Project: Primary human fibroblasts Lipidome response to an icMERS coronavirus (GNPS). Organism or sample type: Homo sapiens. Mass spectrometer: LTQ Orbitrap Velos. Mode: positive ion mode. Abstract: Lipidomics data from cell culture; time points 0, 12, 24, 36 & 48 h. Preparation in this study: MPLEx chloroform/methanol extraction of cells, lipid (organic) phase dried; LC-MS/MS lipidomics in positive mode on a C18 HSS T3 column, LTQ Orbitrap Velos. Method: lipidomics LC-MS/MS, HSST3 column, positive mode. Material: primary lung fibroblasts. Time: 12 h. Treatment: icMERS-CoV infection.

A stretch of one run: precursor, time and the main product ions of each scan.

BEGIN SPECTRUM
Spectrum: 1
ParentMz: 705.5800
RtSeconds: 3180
184.0727 = 999
185.0762 = 252
186.0768 = 104
END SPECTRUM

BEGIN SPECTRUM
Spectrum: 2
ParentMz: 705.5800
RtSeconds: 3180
184.1132 = 999
185.1587 = 224
186.1335 = 91
687.6827 = 140
END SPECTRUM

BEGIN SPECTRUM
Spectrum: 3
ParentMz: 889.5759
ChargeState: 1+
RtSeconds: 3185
184.0728 = 696
233.0677 = 999
235.0836 = 186
247.0830 = 236
263.0781 = 163
265.0940 = 501
289.2514 = 110
341.3056 = 110
621.4807 = 223
629.5488 = 170
END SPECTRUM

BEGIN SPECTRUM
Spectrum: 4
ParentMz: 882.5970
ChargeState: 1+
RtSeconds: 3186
184.0535 = 999
184.8445 = 32
552.5355 = 53
570.5026 = 73
616.7333 = 42
626.7300 = 35
627.6318 = 124
795.6183 = 199
850.7798 = 47
864.8224 = 76
END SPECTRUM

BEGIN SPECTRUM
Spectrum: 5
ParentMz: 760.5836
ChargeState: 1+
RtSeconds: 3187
184.0838 = 999
185.0851 = 37
575.6270 = 57
619.6004 = 120
717.5646 = 124
END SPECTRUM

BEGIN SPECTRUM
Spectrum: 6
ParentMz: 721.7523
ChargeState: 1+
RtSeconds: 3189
184.0727 = 999
185.0763 = 215
186.0770 = 139
386.2750 = 46
END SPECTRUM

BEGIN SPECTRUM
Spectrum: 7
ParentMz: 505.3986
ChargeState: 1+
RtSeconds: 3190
123.1599 = 36
417.4429 = 52
447.5406 = 33
449.5465 = 89
459.5002 = 85
473.5307 = 192
475.5536 = 614
487.5299 = 999
488.5240 = 109
497.1099 = 45
END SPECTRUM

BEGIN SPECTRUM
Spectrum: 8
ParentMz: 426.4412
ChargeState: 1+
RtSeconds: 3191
370.4574 = 33
396.4154 = 69
408.4492 = 999
409.3658 = 165
426.4462 = 280
END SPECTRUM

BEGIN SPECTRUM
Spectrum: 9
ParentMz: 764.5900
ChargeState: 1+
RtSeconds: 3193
184.0728 = 999
185.0763 = 137
337.2726 = 42
338.2755 = 44
624.5050 = 171
END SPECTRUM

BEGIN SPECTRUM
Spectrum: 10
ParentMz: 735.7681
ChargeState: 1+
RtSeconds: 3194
184.0726 = 715
185.0763 = 119
186.0769 = 34
368.3876 = 999
END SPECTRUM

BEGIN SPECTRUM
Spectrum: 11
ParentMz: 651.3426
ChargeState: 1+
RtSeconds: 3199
277.3255 = 76
295.3155 = 594
322.0550 = 301
591.8194 = 35
593.6160 = 36
594.5941 = 66
595.5402 = 71
632.0942 = 30
632.9724 = 107
634.3070 = 999
END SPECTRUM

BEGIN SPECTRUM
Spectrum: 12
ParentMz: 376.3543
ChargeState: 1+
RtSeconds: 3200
95.0852 = 15
109.1021 = 18
123.1164 = 15
200.8724 = 11
289.1517 = 11
318.8370 = 12
323.3872 = 11
350.2348 = 12
358.3484 = 27
376.3539 = 999
END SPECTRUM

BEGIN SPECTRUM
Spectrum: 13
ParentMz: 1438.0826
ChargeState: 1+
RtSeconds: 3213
705.9680 = 115
706.6517 = 742
720.6401 = 118
732.6156 = 999
733.6075 = 60
746.6112 = 133
889.8420 = 50
915.7144 = 129
916.7603 = 48
1379.2350 = 42
END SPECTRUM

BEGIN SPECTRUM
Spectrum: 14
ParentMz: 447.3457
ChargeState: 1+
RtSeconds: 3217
99.1024 = 112
141.0968 = 550
149.0580 = 42
287.7391 = 42
289.1462 = 999
307.1929 = 307
429.4556 = 40
431.0456 = 60
END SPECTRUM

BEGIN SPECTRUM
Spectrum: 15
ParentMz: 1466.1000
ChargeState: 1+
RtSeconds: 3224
732.7286 = 856
733.6813 = 999
734.6454 = 268
746.6919 = 118
747.7104 = 156
748.6844 = 38
915.7761 = 38
916.7531 = 70
1406.2123 = 39
END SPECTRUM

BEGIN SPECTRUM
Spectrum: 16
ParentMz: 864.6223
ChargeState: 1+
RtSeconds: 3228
540.6545 = 146
609.7185 = 32
679.6732 = 103
732.6801 = 187
733.6765 = 999
846.7411 = 39
END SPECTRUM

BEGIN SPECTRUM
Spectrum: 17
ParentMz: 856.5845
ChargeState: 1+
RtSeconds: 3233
184.0583 = 999
600.4792 = 41
601.6188 = 306
673.7510 = 58
769.6810 = 54
796.5992 = 110
797.7411 = 302
798.6465 = 55
824.7251 = 33
838.9520 = 104
END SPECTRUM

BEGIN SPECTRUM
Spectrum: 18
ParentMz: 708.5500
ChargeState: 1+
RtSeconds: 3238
124.9995 = 49
184.0728 = 999
185.0764 = 256
186.0770 = 113
309.2778 = 94
310.2812 = 35
END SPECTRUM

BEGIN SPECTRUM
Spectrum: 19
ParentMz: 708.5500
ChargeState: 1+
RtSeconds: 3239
184.0443 = 999
185.0398 = 288
186.0364 = 90
309.3148 = 134
310.3139 = 35
423.3749 = 93
424.4080 = 38
END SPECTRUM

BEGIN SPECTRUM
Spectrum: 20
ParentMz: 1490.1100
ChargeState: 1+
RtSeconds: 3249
732.6964 = 942
733.6779 = 62
746.7504 = 145
756.7041 = 43
757.7095 = 76
758.6893 = 999
772.7007 = 127
915.7922 = 56
941.7893 = 59
1431.2838 = 62
END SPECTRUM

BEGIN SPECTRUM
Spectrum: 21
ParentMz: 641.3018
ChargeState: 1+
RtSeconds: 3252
267.2920 = 617
340.0307 = 246
622.7503 = 38
623.7117 = 254
624.3701 = 999
END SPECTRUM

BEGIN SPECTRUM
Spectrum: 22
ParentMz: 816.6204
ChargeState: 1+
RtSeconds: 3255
184.0126 = 173
603.6843 = 45
629.6077 = 131
630.6916 = 145
631.6787 = 999
633.4636 = 83
675.6356 = 92
757.5347 = 440
798.8136 = 115
799.7629 = 69
END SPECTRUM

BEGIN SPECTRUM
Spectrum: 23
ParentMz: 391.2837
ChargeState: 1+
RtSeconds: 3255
113.0825 = 285
149.0091 = 891
166.9867 = 186
261.0457 = 237
279.1707 = 999
373.4565 = 178
END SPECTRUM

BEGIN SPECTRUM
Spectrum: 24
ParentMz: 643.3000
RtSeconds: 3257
267.2153 = 329
268.2409 = 90
269.2379 = 126
340.0736 = 46
341.9886 = 99
624.6962 = 60
626.2686 = 999
END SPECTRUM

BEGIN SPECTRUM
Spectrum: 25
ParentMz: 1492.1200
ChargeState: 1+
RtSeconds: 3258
732.7200 = 846
733.7037 = 959
734.6892 = 227
746.7278 = 125
747.7458 = 137
758.7419 = 833
759.7277 = 999
760.7134 = 324
772.6699 = 111
773.7194 = 159
END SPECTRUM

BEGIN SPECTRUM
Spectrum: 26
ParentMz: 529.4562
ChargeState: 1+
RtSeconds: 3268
412.5062 = 999
510.6090 = 37
512.4539 = 36
END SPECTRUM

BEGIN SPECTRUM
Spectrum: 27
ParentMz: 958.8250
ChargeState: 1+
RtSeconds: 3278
227.2553 = 161
771.7030 = 166
772.6715 = 950
898.8934 = 357
899.9436 = 158
924.1261 = 150
926.8356 = 173
929.8832 = 155
940.9432 = 999
941.9736 = 250
END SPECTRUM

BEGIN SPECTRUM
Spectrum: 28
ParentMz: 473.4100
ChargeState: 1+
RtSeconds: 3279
132.1167 = 350
134.9799 = 304
136.9902 = 113
247.1111 = 112
248.1877 = 244
249.1640 = 158
360.3690 = 628
361.3067 = 999
417.4307 = 150
455.5218 = 104
END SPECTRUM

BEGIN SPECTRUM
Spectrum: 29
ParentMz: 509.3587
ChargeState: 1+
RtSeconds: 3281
239.2312 = 127
270.3233 = 112
422.4936 = 92
437.4721 = 139
451.5020 = 136
452.4307 = 188
453.3612 = 243
473.5509 = 143
491.5611 = 999
492.5737 = 99
END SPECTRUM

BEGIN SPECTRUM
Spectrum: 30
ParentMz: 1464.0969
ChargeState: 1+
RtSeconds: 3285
706.6862 = 135
732.7119 = 999
746.7268 = 158
758.7134 = 195
915.7302 = 63
941.8589 = 35
1405.2456 = 35
END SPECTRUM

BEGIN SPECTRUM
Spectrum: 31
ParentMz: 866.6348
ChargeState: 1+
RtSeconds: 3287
106.8909 = 45
184.0726 = 999
185.0756 = 63
307.2625 = 65
309.2792 = 49
392.9037 = 51
562.8088 = 46
681.5882 = 43
683.3942 = 113
710.9106 = 43
END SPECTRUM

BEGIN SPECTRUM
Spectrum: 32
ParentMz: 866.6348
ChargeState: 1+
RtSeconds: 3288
611.7378 = 201
681.7106 = 999
683.3036 = 144
725.7612 = 154
734.6814 = 112
735.6501 = 311
781.7050 = 137
806.7860 = 94
808.8025 = 342
848.7931 = 350
END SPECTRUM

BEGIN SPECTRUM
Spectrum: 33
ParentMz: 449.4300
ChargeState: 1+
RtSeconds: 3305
267.2327 = 204
281.2500 = 239
295.2491 = 212
309.2911 = 261
323.3087 = 269
351.3557 = 197
365.3517 = 256
379.3725 = 186
403.4869 = 182
431.4521 = 999
END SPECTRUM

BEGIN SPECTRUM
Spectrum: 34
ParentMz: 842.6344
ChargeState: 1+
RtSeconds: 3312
184.0489 = 50
655.7979 = 76
656.9801 = 179
657.7371 = 999
701.7637 = 42
782.9100 = 34
783.6624 = 232
784.7958 = 60
824.9203 = 116
END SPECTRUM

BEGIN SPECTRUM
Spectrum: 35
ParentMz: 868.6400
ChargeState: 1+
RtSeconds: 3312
106.8910 = 71
184.0728 = 999
185.0767 = 92
233.0677 = 471
246.0885 = 568
265.0943 = 92
327.2906 = 73
478.6811 = 66
567.9314 = 56
613.5124 = 160
END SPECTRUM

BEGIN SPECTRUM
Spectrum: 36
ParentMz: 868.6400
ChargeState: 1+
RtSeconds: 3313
233.0548 = 219
246.1389 = 146
613.6556 = 999
683.8390 = 483
808.6383 = 145
809.7576 = 279
810.7267 = 432
836.8524 = 291
850.7266 = 698
851.6495 = 434
END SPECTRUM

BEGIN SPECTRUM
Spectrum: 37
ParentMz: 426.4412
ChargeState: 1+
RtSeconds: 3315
259.2662 = 332
282.9358 = 105
320.3738 = 280
354.3182 = 254
366.4097 = 226
370.3505 = 157
380.6525 = 73
398.4859 = 80
408.4850 = 793
409.4329 = 999
END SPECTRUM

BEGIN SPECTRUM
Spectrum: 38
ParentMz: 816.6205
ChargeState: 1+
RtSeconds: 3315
184.0951 = 131
629.7906 = 40
630.9091 = 106
631.6993 = 999
675.6315 = 941
757.7538 = 84
758.7219 = 42
798.7367 = 80
799.8154 = 78
END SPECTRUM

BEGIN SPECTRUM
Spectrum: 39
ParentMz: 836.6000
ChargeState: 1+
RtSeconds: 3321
184.0458 = 999
185.0695 = 239
186.0391 = 92
262.0544 = 38
651.6599 = 344
749.6858 = 44
818.6682 = 33
END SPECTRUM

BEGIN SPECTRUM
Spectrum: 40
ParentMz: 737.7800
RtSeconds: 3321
162.9552 = 172
164.0084 = 40
184.0726 = 999
185.0763 = 229
186.0767 = 183
187.0797 = 55
368.3871 = 331
369.3904 = 642
370.3936 = 367
388.2914 = 88
END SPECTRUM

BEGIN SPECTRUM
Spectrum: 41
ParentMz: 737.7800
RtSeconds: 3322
368.4473 = 476
369.4527 = 999
370.4543 = 533
END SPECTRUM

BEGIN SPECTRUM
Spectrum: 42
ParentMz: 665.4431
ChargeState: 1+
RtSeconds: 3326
184.0376 = 192
309.3835 = 113
605.6135 = 100
607.7969 = 165
608.5243 = 387
609.5103 = 999
630.6746 = 195
646.6934 = 296
647.7192 = 568
648.6722 = 230
END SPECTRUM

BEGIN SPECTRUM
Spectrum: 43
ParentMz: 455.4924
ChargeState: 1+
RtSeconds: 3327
187.1776 = 41
218.2051 = 44
395.4523 = 999
397.4002 = 36
399.3834 = 88
420.4325 = 105
437.3498 = 198
438.5239 = 212
END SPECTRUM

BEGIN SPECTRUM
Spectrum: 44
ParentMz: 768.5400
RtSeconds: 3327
146.9814 = 310
184.0728 = 369
339.2887 = 111
340.2921 = 156
563.5019 = 144
585.4834 = 332
626.5201 = 121
627.5236 = 999
709.4754 = 219
768.5486 = 135
END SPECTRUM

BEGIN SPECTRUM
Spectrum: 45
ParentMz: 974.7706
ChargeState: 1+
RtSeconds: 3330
281.2463 = 310
282.2494 = 234
283.2523 = 75
309.2775 = 270
310.2809 = 248
368.3860 = 110
439.2019 = 353
495.2642 = 999
551.3265 = 540
607.3861 = 78
END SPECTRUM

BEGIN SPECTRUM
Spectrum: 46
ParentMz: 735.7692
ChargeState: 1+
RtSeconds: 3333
133.1011 = 33
184.0726 = 915
185.0758 = 180
186.0769 = 162
350.2416 = 33
361.2727 = 65
368.3877 = 999
369.3905 = 852
376.2569 = 43
387.2875 = 282
END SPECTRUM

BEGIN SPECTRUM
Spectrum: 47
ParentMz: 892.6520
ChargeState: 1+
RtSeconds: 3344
637.7440 = 294
707.7838 = 415
747.8505 = 175
760.6881 = 157
761.7922 = 255
807.8027 = 160
834.7046 = 286
860.8412 = 210
874.8234 = 999
875.8801 = 143
END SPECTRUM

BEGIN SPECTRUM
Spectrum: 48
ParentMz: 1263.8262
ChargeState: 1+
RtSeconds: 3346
569.6155 = 309
631.8834 = 378
954.9620 = 255
955.9108 = 343
956.7783 = 262
970.9417 = 422
971.8762 = 245
972.9286 = 999
1210.0415 = 254
1245.9500 = 259
END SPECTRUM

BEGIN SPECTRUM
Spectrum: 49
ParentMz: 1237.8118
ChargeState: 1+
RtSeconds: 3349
587.7174 = 161
650.1144 = 190
817.8008 = 178
857.6472 = 234
930.9640 = 418
1041.7279 = 213
1048.1912 = 239
1126.3055 = 177
1154.4668 = 196
1220.1646 = 999
END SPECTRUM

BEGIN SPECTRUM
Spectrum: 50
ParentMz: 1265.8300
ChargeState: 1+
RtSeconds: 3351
309.3711 = 999
310.2782 = 444
353.4324 = 96
659.3378 = 98
784.9244 = 143
1234.2333 = 78
1238.0861 = 70
1244.5090 = 87
1248.0161 = 141
1249.2070 = 87
END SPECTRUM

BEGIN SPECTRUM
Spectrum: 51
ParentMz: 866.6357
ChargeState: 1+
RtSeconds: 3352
479.4533 = 128
480.4095 = 149
505.4709 = 151
610.6872 = 281
611.6753 = 873
681.7051 = 999
725.8075 = 133
808.7865 = 113
834.8607 = 135
848.7874 = 420
END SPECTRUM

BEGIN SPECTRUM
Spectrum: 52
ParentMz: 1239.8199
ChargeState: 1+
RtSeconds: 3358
283.2775 = 328
877.6758 = 304
931.8142 = 347
1014.0018 = 327
1167.3141 = 364
1179.8947 = 828
1203.9673 = 630
1208.8247 = 329
1222.1897 = 999
1223.8994 = 507
END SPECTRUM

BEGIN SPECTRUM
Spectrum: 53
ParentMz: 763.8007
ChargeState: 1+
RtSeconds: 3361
184.0726 = 999
185.0764 = 150
186.0772 = 47
382.4030 = 431
END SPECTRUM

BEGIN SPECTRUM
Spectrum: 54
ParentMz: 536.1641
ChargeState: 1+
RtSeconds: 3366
149.0445 = 530
167.0551 = 155
221.0837 = 108
223.0630 = 109
281.0506 = 646
299.0611 = 999
341.0172 = 91
344.9756 = 226
359.0279 = 172
415.0358 = 493
END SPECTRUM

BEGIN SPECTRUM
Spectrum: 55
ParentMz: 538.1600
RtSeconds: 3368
149.0446 = 904
151.0412 = 238
167.0551 = 254
281.0507 = 503
283.0478 = 529
299.0612 = 876
300.0619 = 406
301.0583 = 999
346.9735 = 319
417.0340 = 671
END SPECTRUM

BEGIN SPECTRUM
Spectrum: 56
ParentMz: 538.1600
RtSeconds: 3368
281.0927 = 87
282.0968 = 52
283.0829 = 113
504.3457 = 50
505.2203 = 393
520.3074 = 169
521.1976 = 999
521.8198 = 35
END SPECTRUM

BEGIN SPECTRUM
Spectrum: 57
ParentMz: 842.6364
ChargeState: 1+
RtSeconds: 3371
184.0727 = 999
207.0527 = 86
227.2002 = 234
228.2047 = 61
255.2303 = 93
281.2467 = 72
283.2610 = 87
657.5773 = 75
659.4954 = 128
701.5552 = 80
END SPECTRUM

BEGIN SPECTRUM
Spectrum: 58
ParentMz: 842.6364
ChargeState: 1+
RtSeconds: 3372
227.2348 = 65
283.3427 = 54
576.7185 = 103
656.7184 = 82
657.7051 = 999
701.6816 = 869
783.6460 = 305
784.7911 = 53
810.7714 = 129
824.8982 = 111
END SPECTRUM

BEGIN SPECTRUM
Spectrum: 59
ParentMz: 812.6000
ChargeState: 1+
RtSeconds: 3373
184.0228 = 999
184.9759 = 275
186.0129 = 97
207.9422 = 54
605.7034 = 74
627.6276 = 207
714.6868 = 45
725.6821 = 66
753.6051 = 158
END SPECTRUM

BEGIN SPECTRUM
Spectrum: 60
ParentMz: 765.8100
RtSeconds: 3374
184.0288 = 999
480.5236 = 44
526.4973 = 141
586.7667 = 91
624.6406 = 260
625.6224 = 559
667.6233 = 52
668.7150 = 33
722.5677 = 75
765.8197 = 30
END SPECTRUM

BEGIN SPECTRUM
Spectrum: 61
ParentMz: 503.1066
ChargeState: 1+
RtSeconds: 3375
149.0444 = 999
167.0550 = 299
221.0835 = 196
239.0940 = 129
281.0504 = 506
299.0610 = 895
341.0168 = 140
344.9753 = 490
359.0275 = 237
415.0354 = 470
END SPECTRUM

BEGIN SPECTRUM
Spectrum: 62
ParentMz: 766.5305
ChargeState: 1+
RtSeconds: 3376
184.0665 = 217
625.7003 = 102
626.6549 = 999
627.3615 = 32
END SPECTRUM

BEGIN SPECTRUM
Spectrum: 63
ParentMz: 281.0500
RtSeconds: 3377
151.1288 = 145
180.1696 = 139
181.1782 = 119
206.1660 = 249
207.0942 = 626
221.2360 = 222
235.2054 = 124
245.2627 = 174
263.2440 = 999
264.2204 = 148
END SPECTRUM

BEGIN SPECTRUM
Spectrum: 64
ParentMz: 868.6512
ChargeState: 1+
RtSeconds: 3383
307.2600 = 999
613.6211 = 341
627.6477 = 599
683.8201 = 523
727.6322 = 215
809.7084 = 252
810.7957 = 255
836.8501 = 121
850.7097 = 361
851.8055 = 236
END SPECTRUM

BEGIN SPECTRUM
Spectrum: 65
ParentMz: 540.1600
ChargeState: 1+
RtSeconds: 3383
149.0443 = 654
151.0411 = 475
283.0475 = 574
299.0605 = 285
300.0608 = 261
301.0581 = 999
302.0583 = 337
303.0552 = 410
346.9730 = 233
419.0311 = 514
END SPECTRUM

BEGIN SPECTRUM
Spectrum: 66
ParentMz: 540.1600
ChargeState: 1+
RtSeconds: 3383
283.1056 = 93
284.1193 = 39
285.1021 = 47
507.2309 = 351
521.7097 = 45
523.1480 = 999
523.8224 = 38
END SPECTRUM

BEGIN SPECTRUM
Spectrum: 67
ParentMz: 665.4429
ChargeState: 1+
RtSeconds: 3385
184.0961 = 148
309.3645 = 249
310.3655 = 169
607.6510 = 193
608.5527 = 359
609.4971 = 999
630.6969 = 271
646.6577 = 329
647.6089 = 675
648.6240 = 284
END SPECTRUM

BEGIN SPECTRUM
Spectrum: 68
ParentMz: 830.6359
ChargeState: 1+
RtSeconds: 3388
146.9812 = 510
184.0726 = 690
246.0880 = 198
247.0915 = 83
625.5165 = 174
647.4988 = 999
771.4895 = 170
END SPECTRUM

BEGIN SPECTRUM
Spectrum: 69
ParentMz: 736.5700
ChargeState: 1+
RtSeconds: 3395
184.0729 = 999
185.0764 = 250
186.0771 = 104
END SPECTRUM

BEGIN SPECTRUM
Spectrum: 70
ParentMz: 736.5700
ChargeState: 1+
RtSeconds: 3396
184.0800 = 999
185.0591 = 277
186.1134 = 101
END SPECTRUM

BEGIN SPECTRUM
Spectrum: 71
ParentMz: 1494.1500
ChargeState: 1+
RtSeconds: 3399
734.6885 = 990
735.7044 = 71
748.7144 = 142
759.9666 = 73
760.7146 = 999
761.6084 = 68
774.7212 = 152
917.7896 = 58
943.7318 = 59
1435.3101 = 56
END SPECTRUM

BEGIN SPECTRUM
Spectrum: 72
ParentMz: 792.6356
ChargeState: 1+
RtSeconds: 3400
184.0738 = 999
227.1926 = 53
255.2211 = 92
283.2961 = 107
311.3475 = 91
526.4788 = 70
552.4390 = 64
607.6693 = 115
612.6661 = 46
651.6638 = 805
END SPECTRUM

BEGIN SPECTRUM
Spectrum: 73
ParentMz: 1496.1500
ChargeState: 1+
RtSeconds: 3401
734.7459 = 862
735.7067 = 903
736.6873 = 211
748.7368 = 114
749.7259 = 140
760.7471 = 875
761.7230 = 999
762.6960 = 251
774.7575 = 122
775.7390 = 147
END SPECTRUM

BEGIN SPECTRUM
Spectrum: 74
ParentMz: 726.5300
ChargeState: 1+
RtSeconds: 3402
361.3457 = 203
362.3726 = 325
363.3589 = 199
364.3295 = 842
365.3317 = 999
366.3488 = 480
608.8210 = 30
667.6284 = 112
707.6998 = 297
708.6736 = 482
END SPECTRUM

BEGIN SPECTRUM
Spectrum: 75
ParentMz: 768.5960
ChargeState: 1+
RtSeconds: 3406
184.0388 = 999
185.0337 = 130
627.6926 = 54
628.6650 = 592
709.5774 = 42
710.6014 = 73
END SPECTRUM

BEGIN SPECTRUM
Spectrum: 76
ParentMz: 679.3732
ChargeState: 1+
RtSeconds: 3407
95.0855 = 54
184.0729 = 36
322.0136 = 39
343.0720 = 65
399.1348 = 363
403.2027 = 43
455.1971 = 999
459.2649 = 58
511.2596 = 785
567.3215 = 98
END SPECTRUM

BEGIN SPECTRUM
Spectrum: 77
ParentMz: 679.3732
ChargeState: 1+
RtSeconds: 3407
322.0562 = 59
323.3721 = 135
567.4224 = 237
623.4565 = 999
624.1237 = 49
661.7813 = 50
662.4791 = 124
END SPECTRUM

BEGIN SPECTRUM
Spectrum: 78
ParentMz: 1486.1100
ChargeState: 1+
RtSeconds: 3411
718.7386 = 394
724.7521 = 183
734.9606 = 320
735.8223 = 238
747.8859 = 162
760.9526 = 799
761.7825 = 999
762.7925 = 654
768.7703 = 321
782.8408 = 316
END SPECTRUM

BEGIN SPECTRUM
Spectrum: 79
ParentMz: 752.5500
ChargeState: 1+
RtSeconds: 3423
364.2910 = 647
365.2857 = 891
366.2971 = 553
387.3239 = 225
388.3033 = 499
389.3200 = 319
390.3133 = 562
391.3227 = 859
392.3131 = 508
734.6060 = 999
END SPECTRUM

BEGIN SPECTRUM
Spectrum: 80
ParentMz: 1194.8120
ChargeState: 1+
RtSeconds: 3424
563.2848 = 168
619.3707 = 182
675.4620 = 415
729.3345 = 616
731.4965 = 570
785.2628 = 999
841.3978 = 914
897.4116 = 495
899.7906 = 100
953.4849 = 173
END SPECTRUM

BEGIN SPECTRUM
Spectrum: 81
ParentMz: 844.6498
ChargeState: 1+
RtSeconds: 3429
184.1138 = 115
309.3110 = 83
589.6731 = 66
659.8040 = 341
661.7692 = 70
703.6984 = 999
784.7257 = 95
785.6323 = 558
786.8042 = 233
826.7976 = 226
END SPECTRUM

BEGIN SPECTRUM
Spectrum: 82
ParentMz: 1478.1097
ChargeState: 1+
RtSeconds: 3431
716.7683 = 94
717.8013 = 53
718.6953 = 909
732.7908 = 68
744.7439 = 66
760.1265 = 58
760.7583 = 999
761.6996 = 89
774.8187 = 129
943.8726 = 141
END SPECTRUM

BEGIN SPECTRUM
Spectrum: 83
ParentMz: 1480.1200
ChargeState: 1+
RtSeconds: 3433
718.6842 = 844
719.7048 = 902
720.7173 = 697
732.7159 = 127
734.7986 = 314
746.7938 = 181
760.7279 = 999
761.7161 = 886
762.7329 = 451
774.8624 = 116
END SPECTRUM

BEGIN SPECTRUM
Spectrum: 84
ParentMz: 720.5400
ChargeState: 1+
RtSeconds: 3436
184.0198 = 260
184.9362 = 35
577.5941 = 110
578.6645 = 237
579.6123 = 999
END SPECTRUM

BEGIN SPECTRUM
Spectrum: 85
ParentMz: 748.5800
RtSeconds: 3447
184.0249 = 999
227.1746 = 51
255.1976 = 68
283.2370 = 80
311.2992 = 95
364.2662 = 331
385.2754 = 130
607.6361 = 32
730.6235 = 75
END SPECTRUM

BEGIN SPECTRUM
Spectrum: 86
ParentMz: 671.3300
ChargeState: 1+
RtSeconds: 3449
295.3027 = 393
297.3003 = 137
340.0785 = 58
341.0813 = 31
342.0838 = 99
652.8674 = 57
654.2685 = 999
655.0125 = 35
END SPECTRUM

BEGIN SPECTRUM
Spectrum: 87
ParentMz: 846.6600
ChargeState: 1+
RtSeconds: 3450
95.0853 = 37
158.1173 = 80
184.0728 = 999
246.0889 = 47
281.2466 = 121
282.2500 = 148
309.2786 = 123
310.2810 = 122
591.5328 = 567
663.5282 = 41
END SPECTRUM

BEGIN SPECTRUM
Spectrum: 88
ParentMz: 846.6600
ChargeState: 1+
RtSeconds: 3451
184.1504 = 39
309.3113 = 45
310.3417 = 35
591.6495 = 999
592.4587 = 51
661.8376 = 245
663.6249 = 47
705.6699 = 123
787.6317 = 201
828.9408 = 76
END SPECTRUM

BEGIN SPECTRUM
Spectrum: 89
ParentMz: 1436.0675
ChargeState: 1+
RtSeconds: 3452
177.9276 = 67
184.0733 = 211
208.2529 = 77
510.4135 = 64
577.5162 = 999
733.8398 = 66
845.3701 = 63
1262.6666 = 132
1269.7804 = 97
1300.7386 = 58
END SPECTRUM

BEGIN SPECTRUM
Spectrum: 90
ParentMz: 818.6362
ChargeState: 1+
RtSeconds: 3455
184.0791 = 393
552.4935 = 38
563.1315 = 35
563.7645 = 68
633.0452 = 38
633.7153 = 266
677.6729 = 999
759.6902 = 131
760.7487 = 455
800.8315 = 49
END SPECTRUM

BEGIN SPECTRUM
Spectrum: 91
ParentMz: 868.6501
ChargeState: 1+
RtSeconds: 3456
482.4699 = 128
504.5489 = 112
612.5986 = 161
613.6998 = 408
683.7186 = 999
808.8187 = 147
809.7393 = 178
810.8231 = 541
836.8416 = 101
850.8445 = 560
END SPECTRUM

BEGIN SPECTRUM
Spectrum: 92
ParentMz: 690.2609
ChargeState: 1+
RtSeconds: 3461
184.0191 = 236
326.2827 = 256
350.2558 = 876
351.2577 = 737
364.2672 = 999
365.2760 = 949
549.6016 = 590
633.4975 = 250
671.6631 = 994
672.6910 = 538
END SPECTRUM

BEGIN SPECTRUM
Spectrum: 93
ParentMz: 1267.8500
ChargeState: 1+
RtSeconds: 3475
550.5626 = 161
612.6917 = 197
662.5769 = 202
691.5677 = 165
961.0760 = 157
1140.2507 = 229
1206.5532 = 484
1209.1410 = 398
1236.0450 = 204
1250.3594 = 999
END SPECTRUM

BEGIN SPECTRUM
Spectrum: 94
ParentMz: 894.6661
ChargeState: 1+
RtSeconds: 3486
155.1176 = 61
158.1174 = 123
184.0724 = 999
185.0754 = 76
246.0875 = 64
309.2798 = 76
506.3540 = 53
507.3559 = 77
591.5266 = 85
711.4272 = 71
END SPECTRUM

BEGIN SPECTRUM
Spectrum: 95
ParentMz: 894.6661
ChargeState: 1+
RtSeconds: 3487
638.7523 = 351
639.6846 = 999
709.8904 = 331
762.6820 = 321
763.7893 = 882
773.7039 = 155
834.7963 = 138
836.7617 = 395
876.8202 = 731
877.8898 = 130
END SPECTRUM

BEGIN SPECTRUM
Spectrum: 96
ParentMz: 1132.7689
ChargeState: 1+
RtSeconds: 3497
309.3538 = 709
408.4239 = 236
528.3717 = 179
695.5182 = 277
727.5983 = 131
734.5503 = 135
1006.4956 = 161
1101.0146 = 129
1115.0640 = 999
1117.9689 = 137
END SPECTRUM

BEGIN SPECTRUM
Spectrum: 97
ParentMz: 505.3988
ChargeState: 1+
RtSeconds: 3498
235.2400 = 78
281.1852 = 104
393.3781 = 142
446.4615 = 74
447.5311 = 75
449.5338 = 145
469.5451 = 124
486.9508 = 77
487.5749 = 999
488.4650 = 126
END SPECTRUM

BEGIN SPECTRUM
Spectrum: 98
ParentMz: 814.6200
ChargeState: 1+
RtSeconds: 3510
184.0115 = 999
185.0466 = 250
186.0477 = 99
629.7153 = 380
673.6115 = 68
754.5823 = 33
755.6326 = 180
771.6082 = 91
796.8510 = 86
END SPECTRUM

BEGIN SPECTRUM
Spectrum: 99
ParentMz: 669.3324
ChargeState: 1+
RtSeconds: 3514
277.3458 = 69
295.3261 = 631
340.0479 = 204
552.7428 = 33
613.5828 = 77
650.7146 = 241
652.1855 = 999
END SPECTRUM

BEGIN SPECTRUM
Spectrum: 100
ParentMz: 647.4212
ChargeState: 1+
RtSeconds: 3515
479.2323 = 83
535.2903 = 488
535.3566 = 96
591.3572 = 999
647.4207 = 903
END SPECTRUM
